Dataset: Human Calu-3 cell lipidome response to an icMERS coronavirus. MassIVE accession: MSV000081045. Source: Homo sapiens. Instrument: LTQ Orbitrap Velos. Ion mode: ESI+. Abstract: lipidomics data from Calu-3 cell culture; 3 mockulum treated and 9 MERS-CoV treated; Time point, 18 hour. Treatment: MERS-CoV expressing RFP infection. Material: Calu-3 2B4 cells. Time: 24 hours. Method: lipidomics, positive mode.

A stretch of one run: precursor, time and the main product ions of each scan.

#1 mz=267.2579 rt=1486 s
major [>30%]: [249.240, 248.276]
moderate [5-30%]: [247.247, 95.067, 164.088, 150.168, 151.086, 152.096, 138.068, 110.110]
minor [<5%]: [112.061, 178.153, 96.039, 98.131]

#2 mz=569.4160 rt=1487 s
major [>30%]: [288.238]
moderate [5-30%]: [551.495, 311.357, 428.512, 552.542, 509.376, 215.163, 285.319, 288.877, 355.269, 287.256, 439.356, 533.375, 391.270]

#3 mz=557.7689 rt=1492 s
major [>30%]: [540.511, 549.282, 539.447, 515.493, 498.461, 541.569]
moderate [5-30%]: [417.439, 418.370, 497.453, 411.352, 522.379, 481.395, 460.433, 424.195]

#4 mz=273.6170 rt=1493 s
major [>30%]: [257.250, 256.274, 247.120, 217.141]
moderate [5-30%]: [230.150, 199.172, 135.064, 215.021, 177.113, 227.282, 189.191, 160.960, 165.211, 176.227]

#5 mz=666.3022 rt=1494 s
major [>30%]: [525.846, 385.169, 384.199]
moderate [5-30%]: [648.607, 647.833, 387.336, 649.584, 606.479, 609.622, 619.654, 581.570, 621.296, 546.543, 622.733]

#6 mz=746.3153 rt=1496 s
major [>30%]: [183.971]
moderate [5-30%]: [728.784, 605.596, 465.388, 728.123, 489.364, 661.435, 704.455, 702.591, 734.330, 703.480, 588.637, 686.647, 590.576]

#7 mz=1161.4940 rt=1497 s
major [>30%]: [483.562, 875.492, 1081.430, 655.367, 1086.811, 649.374]
moderate [5-30%]: [417.190, 857.934, 1024.057, 918.777, 1111.715, 510.326, 1101.486, 1133.474]

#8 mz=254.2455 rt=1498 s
major [>30%]: [237.228, 219.200]
minor [<5%]: [149.097, 237.845, 128.056, 123.053, 163.137, 114.037]

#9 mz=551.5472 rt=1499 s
major [>30%]: [270.279, 282.279, 184.073]
moderate [5-30%]: [104.106, 265.253, 488.242, 495.265, 185.077, 247.242, 463.371, 239.238]
minor [<5%]: [97.101, 206.799, 404.755]

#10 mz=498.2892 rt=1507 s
major [>30%]: [216.983]
moderate [5-30%]: [480.422, 481.417, 304.372]
minor [<5%]: [438.467, 366.401]

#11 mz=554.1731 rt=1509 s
major [>30%]: [537.515]
moderate [5-30%]: [284.290, 536.558, 271.287, 285.352, 282.235]
minor [<5%]: [273.277, 270.316]

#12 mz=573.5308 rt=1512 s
major [>30%]: [434.031, 573.522, 304.278, 555.486, 556.567]
moderate [5-30%]: [514.533, 513.455, 293.345, 539.523, 459.474, 317.067, 367.293]
minor [<5%]: [441.397, 485.410]

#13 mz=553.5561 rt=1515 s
major [>30%]: [283.270, 284.273, 282.272, 271.273, 270.284, 272.287]
moderate [5-30%]: [536.519]
minor [<5%]: [535.497]

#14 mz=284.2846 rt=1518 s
major [>30%]: [267.239, 249.258]
moderate [5-30%]: [284.282, 266.293, 248.255, 247.237]

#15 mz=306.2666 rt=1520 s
major [>30%]: [289.216, 271.225]
moderate [5-30%]: [288.261, 175.099, 191.169, 165.176, 205.227]
minor [<5%]: [151.105, 166.147, 176.131, 135.049, 222.176, 218.175]

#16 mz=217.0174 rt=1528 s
major [>30%]: [155.112, 173.058, 199.084, 157.089]
moderate [5-30%]: [175.125, 133.078, 130.101, 147.137, 83.087, 200.125, 215.080]
minor [<5%]: [189.245, 121.076]

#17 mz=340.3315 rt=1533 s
major [>30%]: [269.249, 322.306, 323.323]
moderate [5-30%]: [266.182, 309.324, 287.240, 209.186, 239.125, 298.129, 281.214, 324.784, 248.284, 305.301, 280.310]

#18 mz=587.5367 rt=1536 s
major [>30%]: [531.409, 569.393, 570.476]
moderate [5-30%]: [543.580, 499.472, 532.419, 529.679, 306.210, 325.277, 375.223, 530.477, 552.365, 199.007, 307.100]

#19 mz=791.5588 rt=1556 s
major [>30%]: [606.552, 133.086]
moderate [5-30%]: [177.112, 605.551, 221.137, 164.920, 149.893, 487.153]
minor [<5%]: [184.072, 343.247, 117.090, 102.052, 541.281, 470.688]

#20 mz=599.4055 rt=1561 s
major [>30%]: [220.177, 219.174, 221.180]
moderate [5-30%]: [128.954, 386.813]
minor [<5%]: [170.136, 155.099, 391.352, 437.525, 245.078, 505.287, 466.005, 187.125, 101.906]

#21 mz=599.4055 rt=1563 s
major [>30%]: [220.153, 219.141, 582.418, 221.164]
moderate [5-30%]: [581.210, 526.416]
minor [<5%]: [591.171, 515.260, 543.349, 525.297, 203.152]

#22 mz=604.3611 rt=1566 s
major [>30%]: [586.567, 587.512, 546.445, 544.406, 385.148, 322.214]
moderate [5-30%]: [569.412, 321.376, 548.522, 384.290, 481.420, 519.345, 592.888, 386.313]

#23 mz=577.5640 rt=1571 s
major [>30%]: [308.233, 569.245]
moderate [5-30%]: [559.530, 296.240, 282.269, 560.572, 270.282, 517.523, 519.237, 291.229, 493.234, 265.287, 321.221, 542.388]

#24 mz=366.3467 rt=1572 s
major [>30%]: [348.317, 349.376]
moderate [5-30%]: [308.364, 306.152, 296.345, 307.215, 268.281, 321.269, 311.366, 350.307, 109.073, 338.408, 137.076, 197.977]

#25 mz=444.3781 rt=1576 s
major [>30%]: [426.302, 427.367, 384.320, 177.040, 429.125]
moderate [5-30%]: [399.226, 326.203, 381.419, 311.205, 327.182, 359.189, 363.387, 309.374, 300.119]

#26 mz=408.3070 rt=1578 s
major [>30%]: [250.173, 221.167, 266.162, 362.348, 406.336, 363.273]
moderate [5-30%]: [249.134, 327.256, 222.237, 220.200, 390.346, 391.357, 348.198, 334.353]

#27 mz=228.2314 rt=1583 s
major [>30%]: [211.121, 193.098, 175.084]
moderate [5-30%]: [210.139]
minor [<5%]: [151.070, 97.071]

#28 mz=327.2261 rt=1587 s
major [>30%]: [309.342, 250.990]
moderate [5-30%]: [310.355, 267.188, 291.258, 271.301, 175.015, 133.130]
minor [<5%]: [299.280, 249.287, 255.318, 253.268, 223.222, 177.120]

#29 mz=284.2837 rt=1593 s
major [>30%]: [267.227, 249.203]
moderate [5-30%]: [266.216, 248.214, 247.195]

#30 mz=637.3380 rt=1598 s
major [>30%]: [353.187, 637.341, 581.287]
moderate [5-30%]: [525.226, 581.211, 165.031, 525.163, 297.125, 393.086, 241.062]
minor [<5%]: [337.023]

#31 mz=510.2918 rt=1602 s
major [>30%]: [449.289]
moderate [5-30%]: [167.937, 450.274]
minor [<5%]: [492.419, 493.309]

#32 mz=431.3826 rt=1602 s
major [>30%]: [98.984, 343.014, 361.024, 431.388, 208.953, 312.297]
moderate [5-30%]: [210.949, 149.045, 342.016, 344.015, 311.296, 341.016, 360.028, 118.069]

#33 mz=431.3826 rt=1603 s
major [>30%]: [343.055, 320.935, 312.383, 413.352, 244.220]
moderate [5-30%]: [342.214, 361.018, 341.144, 319.037, 311.345, 344.152, 375.272, 415.327, 373.287]

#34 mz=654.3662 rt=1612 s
major [>30%]: [637.441]
moderate [5-30%]: [636.616, 569.353, 596.646, 511.443, 570.181, 594.329]
minor [<5%]: [513.414, 618.780, 578.767, 595.456, 298.338]

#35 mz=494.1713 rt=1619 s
major [>30%]: [476.464]
moderate [5-30%]: [477.397, 409.116, 458.511, 183.130, 435.508]
minor [<5%]: [433.734, 431.457, 450.283, 434.474, 307.182, 268.321, 439.205, 312.363]

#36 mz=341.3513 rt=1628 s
major [>30%]: [324.986, 128.953, 325.987]
moderate [5-30%]: [234.921, 271.284, 296.293, 109.102, 207.910, 207.075]
minor [<5%]: [332.938, 154.915]

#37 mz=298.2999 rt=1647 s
major [>30%]: [281.248, 263.224]
moderate [5-30%]: [280.283]
minor [<5%]: [261.185, 242.205]

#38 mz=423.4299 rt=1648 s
major [>30%]: [423.426, 140.040]
moderate [5-30%]: [405.337]
minor [<5%]: [349.378, 406.460, 141.093, 363.280, 387.440, 414.947, 378.261, 367.401]

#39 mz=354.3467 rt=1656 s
major [>30%]: [336.329, 103.031, 337.300]
moderate [5-30%]: [175.121, 326.366, 267.013, 318.298, 319.311]
minor [<5%]: [269.112, 137.086, 294.170, 312.225, 284.998, 309.293]

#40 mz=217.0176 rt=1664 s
major [>30%]: [199.086, 155.067, 173.082, 157.083]
moderate [5-30%]: [129.955, 175.130, 189.049, 115.075, 133.067, 173.851, 200.039]
minor [<5%]: [130.907]

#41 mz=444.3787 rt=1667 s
major [>30%]: [311.295, 300.325, 426.428, 188.128, 325.305, 331.263, 128.954, 310.085, 191.849, 216.904, 150.853, 286.904, 114.943, 277.825]

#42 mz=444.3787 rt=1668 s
major [>30%]: [427.403, 300.317, 399.413, 429.133, 388.290]
moderate [5-30%]: [359.107, 384.299, 188.127, 370.297, 381.451, 223.116, 363.106, 425.781, 255.284]

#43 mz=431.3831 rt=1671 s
major [>30%]: [98.984]
moderate [5-30%]: [343.015, 312.297, 431.385, 208.953, 361.026, 128.953, 149.045, 210.951, 311.294, 175.147]
minor [<5%]: [341.021, 95.085, 151.042]

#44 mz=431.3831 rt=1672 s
major [>30%]: [244.049, 228.137]
moderate [5-30%]: [173.031, 343.005, 227.074, 320.910, 163.026, 209.093, 413.307, 198.057, 318.876, 181.147, 210.999, 226.137]

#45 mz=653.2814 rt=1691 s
major [>30%]: [597.218, 541.156, 653.281]
moderate [5-30%]: [329.096, 409.062]
minor [<5%]: [485.094, 353.000, 99.026]

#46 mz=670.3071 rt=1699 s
major [>30%]: [653.357]
moderate [5-30%]: [614.371, 612.681]
minor [<5%]: [585.279, 327.696]

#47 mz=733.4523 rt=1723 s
major [>30%]: [716.583, 184.003]
moderate [5-30%]: [418.251, 715.675, 698.600, 648.424, 489.252, 649.243, 673.762, 689.972, 620.015, 656.550, 675.567, 289.009]

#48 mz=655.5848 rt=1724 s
major [>30%]: [599.322, 655.586, 638.463, 600.312]
moderate [5-30%]: [637.726, 597.339, 610.477, 598.297, 595.497, 592.274, 554.797, 570.133, 341.146, 535.437]

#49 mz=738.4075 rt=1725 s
major [>30%]: [738.406]
moderate [5-30%]: [548.272, 213.125]
minor [<5%]: [191.143, 530.266]

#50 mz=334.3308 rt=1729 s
major [>30%]: [317.328, 334.330]
moderate [5-30%]: [299.283, 278.318, 238.279, 316.359, 264.285, 250.304, 210.187, 151.194]
minor [<5%]: [198.212, 224.240, 179.192, 236.262]

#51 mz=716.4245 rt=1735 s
major [>30%]: [410.209, 207.163, 548.274, 660.540]
moderate [5-30%]: [604.422, 699.430, 508.345, 698.547, 191.171, 631.218, 285.188, 659.898, 401.249, 603.620]

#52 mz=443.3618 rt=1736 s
major [>30%]: [426.362, 427.402, 425.307, 361.287]
moderate [5-30%]: [317.281, 385.281]
minor [<5%]: [359.290, 383.278, 355.230, 300.275, 285.311, 408.242, 122.964, 341.067]

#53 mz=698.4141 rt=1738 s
major [>30%]: [642.436, 508.352]
moderate [5-30%]: [452.202, 586.367, 643.286, 681.472, 191.072, 680.607]
minor [<5%]: [600.514, 613.376, 653.309, 431.143, 506.615]

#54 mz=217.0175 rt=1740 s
major [>30%]: [199.123, 173.054, 157.064, 155.001]
moderate [5-30%]: [175.122, 189.979, 110.888, 161.136, 129.080, 146.962, 132.978]
minor [<5%]: [157.932, 171.163, 189.234]

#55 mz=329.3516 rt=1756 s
major [>30%]: [98.984]
moderate [5-30%]: [226.885, 299.311, 128.953, 291.683, 142.849, 288.283, 257.088, 293.174, 157.965, 127.952]

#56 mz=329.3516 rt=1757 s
major [>30%]: [252.967, 311.352]
moderate [5-30%]: [312.368, 251.007, 255.211, 269.237, 197.167, 269.949, 205.191, 175.066, 273.284, 268.320, 320.012, 203.224]

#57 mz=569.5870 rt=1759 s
major [>30%]: [285.297, 286.301, 284.294]

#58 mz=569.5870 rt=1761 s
major [>30%]: [285.232, 286.232, 284.248]

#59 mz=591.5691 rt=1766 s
major [>30%]: [307.252, 306.270, 308.318]
moderate [5-30%]: [573.549, 574.492, 531.419, 388.299, 532.474, 534.604, 575.401, 533.436, 507.282, 184.081, 447.337]

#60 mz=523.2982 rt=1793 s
major [>30%]: [401.187, 325.128]
moderate [5-30%]: [116.918, 193.019, 221.092, 309.171, 505.376]
